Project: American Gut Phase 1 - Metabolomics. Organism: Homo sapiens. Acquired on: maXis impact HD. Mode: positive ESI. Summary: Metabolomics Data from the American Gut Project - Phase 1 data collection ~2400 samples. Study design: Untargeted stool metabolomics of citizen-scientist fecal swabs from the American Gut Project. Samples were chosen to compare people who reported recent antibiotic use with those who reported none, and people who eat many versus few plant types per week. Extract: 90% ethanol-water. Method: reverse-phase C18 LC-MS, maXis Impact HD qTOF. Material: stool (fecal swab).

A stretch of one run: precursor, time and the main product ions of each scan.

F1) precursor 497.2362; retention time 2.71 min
497.2361	71
495.2418	100

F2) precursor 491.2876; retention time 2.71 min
491.2810	70
475.0270	17
474.2635	44
473.2560	83
459.2808	26
456.2508	17
455.3175	19
455.2520	100
451.2058	31
451.0276	17
427.2564	17
411.2288	23
407.1970	17
393.2115	67
367.2071	27
356.9465	21
279.1335	31
235.1041	24
220.1243	17
217.1062	16
191.0903	28
177.1065	55
147.0633	43
133.0856	100
103.0374	85
90.0634	26
89.0577	85
87.0409	30

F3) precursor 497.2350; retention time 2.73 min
497.2354	96
495.2406	100

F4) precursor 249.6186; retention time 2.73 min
234.0706	8
233.0692	59
227.1050	100
225.0622	6
218.1009	8
215.0580	7
208.0592	6
207.0543	57
206.0944	6
205.0918	57
196.0858	17
189.0440	40
183.0768	34
181.0398	6
174.0731	15
163.0273	35
161.0645	24
152.0600	5
145.0162	29
139.0509	11
137.0360	4
89.0581	5

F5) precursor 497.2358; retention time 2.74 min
497.2382	37
495.2416	100
437.2325	7

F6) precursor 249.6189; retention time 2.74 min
233.0692	29
228.1069	5
227.1035	100
218.1017	4
207.0539	21
206.0932	4
205.0903	28
190.1207	5
189.0441	14
183.0757	18
181.0364	7
175.0700	4
174.0726	9
163.0260	10
161.0643	19
158.1547	4
149.0138	3
145.0172	15
139.0510	12
126.0465	4
104.1111	3

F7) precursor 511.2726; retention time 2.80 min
511.2739	100
509.3729	3
509.2208	61
491.2540	2
451.2200	19
417.0057	2
405.1577	2
399.3989	2
393.2133	3
349.1752	3
305.1500	2
301.0960	2
270.0603	2
227.1244	2
176.0780	2
161.0957	2
144.0626	2
130.0132	2

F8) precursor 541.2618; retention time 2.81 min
541.2631	100
539.2676	76

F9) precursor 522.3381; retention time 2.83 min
522.3387	4
520.3323	97
505.3127	5
504.3085	22
503.3059	100
309.1888	3
271.1296	8
265.1635	4
221.1368	8
177.1115	23
134.0877	4
133.0849	50
89.0588	53
87.0428	4

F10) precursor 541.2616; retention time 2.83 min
541.2625	87
539.2669	100

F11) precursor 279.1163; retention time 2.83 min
279.1181	100
251.0418	7
249.1362	7
249.0417	34
248.0346	8
242.1001	7
235.0894	13
226.0890	11
221.0791	8
205.0884	7
205.0143	32
204.0732	17
204.0096	9
203.0689	11
202.9987	10
192.0629	8
187.0318	7
182.0594	41
181.0642	6
180.0060	14
179.0018	15
163.0442	6
160.0469	42
147.0366	66
145.0185	7
141.0387	7
138.0309	21
89.0581	19

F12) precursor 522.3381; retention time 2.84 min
522.3414	6
520.3324	87
505.3117	5
504.3095	25
503.3058	100
309.1897	3
265.1651	4
221.1375	6
177.1115	22
133.0850	52
89.0587	51
87.0427	4

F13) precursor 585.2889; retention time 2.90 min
585.2888	100
583.2917	45

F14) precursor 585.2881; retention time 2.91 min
585.2890	97
583.2939	100

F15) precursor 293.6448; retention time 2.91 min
277.0951	40
273.8856	3
271.1302	100
259.0797	6
251.0812	29
249.1152	34
240.1099	8
233.1816	3
233.0692	31
227.1026	14
218.0992	13
208.0453	3
207.0532	23
205.1239	4
205.0935	10
196.0869	26
189.0426	15
187.0313	4
183.0751	7
181.0399	6
177.1101	3
174.0721	12
163.0258	11
161.0625	7
145.0172	26
89.0593	10

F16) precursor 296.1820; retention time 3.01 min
281.0506	5
280.1411	7
279.1319	10
259.1893	7
221.1406	14
219.0623	8
177.1111	51
170.1066	7
155.9754	6
155.0990	22
146.0929	15
133.8960	7
133.0844	42
124.0804	33
123.0336	4
107.0728	13
102.0672	5
95.0427	8
91.0649	6
90.0620	4
89.0584	100
80.0538	27

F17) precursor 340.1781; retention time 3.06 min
340.1783	100
338.6749	1
338.1746	4
337.6706	1
329.6805	1
321.1216	1
294.1447	1
277.0936	1
166.0894	1
144.0776	1
133.0845	1
89.0590	2

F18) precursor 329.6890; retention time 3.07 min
329.6918	6
307.1773	6
305.1592	3
304.1454	3
287.1497	6
283.1766	7
265.1596	4
261.1191	6
232.1321	9
221.1389	6
217.0984	4
210.1137	9
188.1022	48
179.1158	4
178.1188	4
177.1101	42
175.0951	6
173.0778	4
166.0897	71
157.0836	4
153.9043	4
145.0784	5
144.0763	60
133.0844	60
133.0495	3
122.0641	7
90.0618	11
89.0589	100

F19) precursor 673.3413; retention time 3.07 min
673.3439	40
671.3467	100
613.3434	7

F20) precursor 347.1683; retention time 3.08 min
347.1682	100
345.1807	4
345.1512	9
345.0951	3
324.1462	4
319.1283	5
317.1614	3
303.1331	3
293.0617	4
288.8925	3
279.0545	3
271.0557	3
255.9419	4
239.1164	4
233.0229	3
231.0251	3
226.0921	5
212.0799	4
204.0666	4
181.0611	3
177.1116	3
160.0457	7
132.9560	3
127.1274	4
118.9711	4
103.0363	4
90.0582	3
87.0426	4

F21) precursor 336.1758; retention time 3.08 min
329.1866	44
322.1339	21
315.1604	56
309.1854	19
293.1442	33
277.0915	53
271.1322	42
262.1245	28
251.0795	53
235.1114	31
217.0881	29
210.1162	34
207.0522	84
203.0857	23
196.0851	32
195.0929	56
189.0414	27
188.1045	34
183.0818	34
177.1102	21
173.0789	44
166.0905	100
161.0698	27
154.0835	24
144.9870	18
144.0778	78
133.0880	85
89.0584	79

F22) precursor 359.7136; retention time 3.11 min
351.7020	16
351.2020	37
340.7112	7
338.1710	9
337.6713	9
337.1717	45
329.1909	8
321.1229	6
277.0967	11
251.0788	15
240.1154	8
233.0694	11
232.1302	14
221.1398	7
210.1169	25
207.0498	8
196.0837	7
189.0436	8
188.1030	43
177.1125	32
175.0948	7
174.0721	6
166.0894	60
145.0159	11
144.0768	43
133.0847	61
90.0609	8
89.0583	100

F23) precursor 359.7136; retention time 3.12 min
351.2008	39
337.6717	22
337.1705	37
321.1207	16
315.1492	10
284.1365	11
277.0936	24
262.1255	9
254.1460	16
251.0785	17
240.1121	14
233.0679	22
232.1293	20
221.1407	15
210.1165	44
207.0502	17
189.0422	13
188.1012	55
177.1120	48
175.0965	10
166.0895	58
163.0275	11
161.0667	15
155.0979	9
144.0772	42
133.0845	88
90.0612	13
89.0587	100

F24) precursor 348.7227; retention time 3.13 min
347.1633	4
340.7168	5
340.2057	10
265.1648	3
243.1502	8
221.1395	13
210.1158	8
199.1253	5
188.1023	11
177.1122	41
168.1039	3
166.0888	24
155.0981	17
144.0755	22
133.0849	65
131.0687	7
124.0806	9
102.0675	11
89.0583	100
87.0423	7
80.0528	15

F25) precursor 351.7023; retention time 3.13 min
351.6984	4
287.1404	3
283.1735	6
254.1405	4
232.1282	6
221.1391	8
210.1182	8
188.1033	24
177.1121	28
166.0901	50
144.0765	48
134.0886	8
133.0852	49
131.0692	5
122.0632	3
90.0604	3
89.0583	100

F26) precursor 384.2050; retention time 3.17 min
384.2043	100
382.2013	5
382.1379	1
381.6956	7
381.1935	1
373.7180	2
373.2153	2
367.6680	1
367.0211	1
357.0416	1
354.7250	1
351.7041	1
347.1699	1
337.1769	1
283.1778	1
254.1364	1
232.1282	1
210.1179	1
189.1056	1
188.1045	4
177.1096	3
166.0913	3
144.0764	5
135.1082	1
134.0892	1
133.0849	7
122.0603	1
89.0588	9

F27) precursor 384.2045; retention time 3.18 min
384.2046	100
382.1988	4
381.6979	4
373.7138	2
351.6924	1
329.2033	1
276.1579	1
232.1260	1
221.1339	1
210.1187	1
188.1033	4
177.1124	2
166.0893	5
144.0767	4
133.0862	6
122.0638	1
117.0878	1
89.0588	7

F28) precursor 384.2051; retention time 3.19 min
384.2043	100
382.1959	2
381.7032	5
381.2039	1
373.7199	2
373.2132	2
371.7289	1
369.7271	1
347.0175	1
330.6761	1
262.1246	1
260.1250	1
221.1435	1
221.0335	1
210.1138	3
189.0416	1
188.1014	2
177.1130	3
174.0813	1
166.0886	6
144.0780	4
133.0839	7
129.9664	1
117.1115	1
113.0574	1
90.0612	1
89.0587	14

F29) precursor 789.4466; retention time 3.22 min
789.4467	100
787.5082	1
787.3878	1
786.4968	3
785.4963	5
768.4674	1
133.0846	1
89.0592	1

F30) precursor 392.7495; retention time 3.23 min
391.1962	16
384.7316	4
384.2352	9
265.1656	5
243.1523	14
232.1292	4
221.1403	25
210.1184	7
199.1257	8
195.1255	4
188.0996	4
177.1104	38
175.0984	9
166.0893	18
155.0968	7
144.0782	12
133.0847	99
131.0678	10
124.0804	18
111.0737	6
103.0388	3
102.0680	16
90.0631	5
89.0585	100
87.0419	8
80.0535	9

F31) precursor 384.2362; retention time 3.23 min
283.1754	3
265.1670	4
243.1521	4
221.1395	10
199.1279	11
177.1125	54
168.1055	4
155.0992	29
146.0927	12
134.0889	6
133.0849	88
124.0805	21
102.0667	16
90.0626	5
89.0586	100
87.0426	9
80.0529	12

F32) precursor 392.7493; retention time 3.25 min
391.1865	6
387.0081	4
384.2340	7
283.1835	4
279.1423	6
265.1670	9
243.1603	9
239.1525	5
221.1366	21
219.1199	8
199.1257	20
178.1167	4
177.1110	54
177.0649	4
166.0897	22
164.1052	7
155.0987	12
144.0773	6
134.0879	8
133.0854	75
131.0679	9
124.0808	6
103.0356	5
102.0671	10
90.0662	5
89.0579	100
87.0418	15
80.0538	10

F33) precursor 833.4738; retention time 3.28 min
833.4717	100
831.8585	1
831.5205	1
830.5219	2
830.4665	1
829.5170	6
826.0516	1
813.4941	1
793.2724	1
787.2443	1
757.0883	1
729.6478	1
721.1721	1
700.1611	1
650.2109	1
629.9533	1
608.2173	1
570.9651	1
477.1007	1
472.7086	1
463.1135	1
414.1854	1
177.1138	1
134.0876	1
133.0865	1
127.0319	1
90.0635	1
89.0608	3

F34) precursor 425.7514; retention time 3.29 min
418.2499	9
417.7409	27
417.2404	64
415.2659	10
414.7645	8
407.2640	9
406.7671	13
406.2547	10
403.2054	11
298.1704	17
276.1496	7
262.1236	7
254.1447	22
239.1196	10
232.1321	9
221.1381	10
210.1187	38
207.0517	8
195.0910	7
188.1040	32
177.1113	54
166.0905	52
144.0769	33
134.0878	9
133.0845	90
90.0645	7
89.0589	100
87.0427	8

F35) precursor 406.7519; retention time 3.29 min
405.1997	4
354.2109	3
327.2112	3
221.1399	16
199.1238	19
190.1146	4
178.1141	9
177.1113	64
168.1055	5
155.0980	35
146.0920	12
133.0843	84
124.0801	24
102.0673	35
89.0588	100
87.0442	5
80.0529	21

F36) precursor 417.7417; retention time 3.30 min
415.2385	4
407.2912	3
347.1408	3
283.1768	4
276.1499	4
268.1264	4
265.1627	8
235.1198	4
232.1307	16
222.1396	11
221.1384	10
210.1172	25
199.1013	3
188.1018	25
177.1136	12
168.1012	3
166.0895	31
153.0786	5
144.0776	32
144.0570	4
134.0875	6
133.0849	52
124.0765	3
122.0594	3
111.0766	3
90.0600	9
89.0580	100
87.0423	10

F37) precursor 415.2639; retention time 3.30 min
413.2091	5
283.1732	6
276.1608	7
265.1618	6
261.1273	4
243.1529	5
232.1264	9
221.1385	32
210.1182	12
199.1281	7
191.0897	4
188.1024	15
177.1095	38
166.0837	6
155.0970	8
146.0929	9
144.0769	12
134.0889	5
133.0843	100
131.0728	8
124.0773	6
122.0660	5
103.0374	8
102.0674	5
90.0563	5
89.0587	100
87.0424	17
80.0536	6

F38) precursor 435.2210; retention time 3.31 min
435.2193	100
433.2405	6
433.2030	8
433.1265	4
424.2357	4
424.1900	4
406.2144	3
309.0741	3
265.1393	3
239.1198	4
232.1223	3
217.1070	5
204.0759	6
195.0893	5
177.1131	18
173.0790	6
166.0879	3
144.0817	4
139.0554	4
138.9758	4
133.0856	21
131.0719	8
124.0795	4
103.0374	7
90.0635	7
89.0563	12
87.0374	5
80.0540	5

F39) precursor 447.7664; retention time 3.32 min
440.7565	5
440.2767	5
439.7541	31
439.2565	35
437.7870	5
436.7781	14
428.2897	5
425.2284	5
417.2357	11
298.1714	8
276.1610	10
265.1605	9
254.1420	26
251.0867	6
243.1476	18
233.0692	7
232.1295	26
221.1371	26
210.1174	23
188.1016	29
178.1132	7
177.1125	52
166.0883	27
163.0247	8
144.0738	30
133.0849	60
89.0586	100
80.0528	8

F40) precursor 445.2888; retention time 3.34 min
443.7452	13
443.2371	42
439.2506	25
437.7979	12
436.7737	14
428.7647	19
428.2718	43
419.2231	12
316.1813	14
275.1426	12
272.1527	12
243.1526	15
239.1245	11
232.1311	21
221.1404	25
210.1120	15
195.0948	25
188.1037	29
177.1100	75
166.0873	25
155.0960	11
147.0652	14
144.0771	36
133.0849	77
131.0680	20
103.0374	12
89.0592	100
87.0422	20

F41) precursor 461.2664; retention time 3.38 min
461.2694	5
459.2936	4
450.7804	7
450.2730	7
327.2011	4
305.1580	4
266.1659	5
265.1666	12
254.1443	5
243.1519	9
232.1285	22
221.1368	37
210.1137	16
199.1255	15
188.1033	39
178.1148	5
177.1117	61
175.0986	7
166.0889	30
155.0961	12
144.0762	27
134.0893	11
133.0847	89
124.0800	5
90.0597	7
89.0587	100
87.0410	8
80.0550	9

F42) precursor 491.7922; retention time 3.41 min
484.2856	20
483.7829	18
483.2755	85
481.3011	10
480.7986	15
479.2526	10
472.2867	20
469.2395	8
347.1546	11
277.0887	8
276.1514	11
262.1236	9
254.1364	20
252.1674	8
243.1206	12
232.1283	20
221.1391	17
210.1153	28
188.1040	26
177.1112	86
166.0891	36
144.0770	31
134.0861	16
133.0840	72
131.0678	10
90.0616	10
89.0594	100

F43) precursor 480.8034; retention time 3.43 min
479.2443	47
472.2899	7
265.1585	12
254.1443	10
252.1791	7
243.1561	9
232.1288	8
230.1512	10
224.1010	8
222.1379	7
221.1361	33
210.1144	20
199.1208	9
191.0898	16
188.1029	26
185.1014	7
177.1121	73
166.0894	28
155.0985	20
144.0740	22
133.0851	100
124.0810	21
103.0392	15
102.0666	13
90.0608	16
89.0584	98
87.0426	22
80.0552	14

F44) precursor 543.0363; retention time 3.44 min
543.0330	18
520.7637	4
507.8712	4
358.9746	18
357.9680	43
356.9763	32
355.9702	100
313.9950	6
313.0028	6
311.9952	24
310.9886	4
309.9841	4
295.9833	23
294.9929	7
293.9872	40
285.0151	5
279.0208	4
277.9976	5
276.9956	6
276.0050	11
270.9226	4
268.0135	6
267.0140	7
266.0141	13
265.0082	9
191.9488	7
177.1136	8
132.1236	4

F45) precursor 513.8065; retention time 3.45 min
513.8004	75
512.2577	14
511.3248	13
506.2925	15
505.7932	39
505.2903	97
502.8092	15
494.3039	12
483.2768	13
461.2665	15
276.1549	36
255.1437	10
254.1407	28
233.0671	10
232.1278	41
221.1352	16
211.1146	12
210.1158	44
189.0423	14
188.1001	30
178.1153	11
177.1103	71
166.0892	41
144.0750	29
134.0876	15
133.0847	94
90.0661	13
89.0585	100

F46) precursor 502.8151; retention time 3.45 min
501.2593	71
494.8012	7
494.3133	6
427.7707	4
353.2146	5
349.1796	7
331.1722	5
276.1576	5
265.1651	12
254.1424	24
243.1575	7
232.1311	13
222.1401	11
221.1388	34
210.1137	15
199.1274	6
188.1025	22
177.1125	41
166.0894	16
155.1004	8
144.0770	15
134.0856	6
133.0853	100
131.0690	10
124.0786	5
89.0578	96
87.0423	21
80.0535	6

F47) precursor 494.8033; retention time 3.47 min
493.2164	6
454.2578	6
417.1151	5
353.2121	5
309.1929	6
265.1647	8
264.1237	6
232.1318	4
221.1375	15
199.1223	17
178.1139	13
177.1138	45
177.0209	4
175.0979	4
159.1018	5
155.1008	18
146.0929	8
134.0883	6
133.0849	85
131.0683	10
124.0784	16
117.0891	10
111.0654	4
102.0678	15
90.0644	6
89.0588	100
87.0423	12
80.0531	16

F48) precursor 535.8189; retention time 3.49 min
532.7979	9
528.3087	14
527.8102	48
527.3070	97
525.3267	16
524.8289	20
481.2734	8
298.1698	12
287.1754	12
276.1496	23
254.1323	15
237.0800	11
232.1310	12
230.1556	9
221.1399	14
218.0982	8
210.1164	20
193.0487	10
188.1035	14
177.1123	24
166.0893	17
155.0988	10
144.0751	12
133.0844	77
131.0687	8
124.0789	8
102.0704	10
89.0592	100

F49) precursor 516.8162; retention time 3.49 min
515.2813	4
514.2801	4
393.2118	4
309.1910	6
266.1606	4
265.1610	12
243.1496	8
221.1377	40
199.1251	12
193.0318	5
188.0998	6
177.1115	87
175.0932	12
168.1038	10
166.0888	12
155.0994	19
147.0627	4
134.0877	13
133.0848	100
131.0705	6
124.0793	27
117.0905	4
111.0737	5
107.0273	4
102.0685	20
89.0585	100
87.0390	5
80.0544	9

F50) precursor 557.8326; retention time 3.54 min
557.8287	100
556.2828	9
555.8509	12
550.3076	8
549.8231	37
549.3185	91
547.3400	30
546.8352	27
525.2863	10
417.2357	9
410.0700	8
321.1913	9
320.1918	8
276.1586	23
262.1280	10
254.1404	21
251.0797	8
232.1329	30
222.1414	8
221.1387	20
210.1184	19
207.0484	8
188.1008	25
177.1121	57
166.0892	12
144.0765	19
133.0853	92
89.0583	91

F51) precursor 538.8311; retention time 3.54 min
537.3158	3
537.2770	5
516.3257	3
306.1627	3
274.1635	4
265.1667	5
243.1514	6
232.1255	4
222.1396	7
221.1389	31
199.1270	28
178.1146	4
177.1109	41
175.0937	4
168.1072	4
166.0882	5
155.1012	16
146.0940	7
134.0894	3
133.0849	100
131.0667	4
124.0810	10
117.0904	4
111.0726	4
102.0670	8
89.0592	61
87.0423	4
80.0542	4
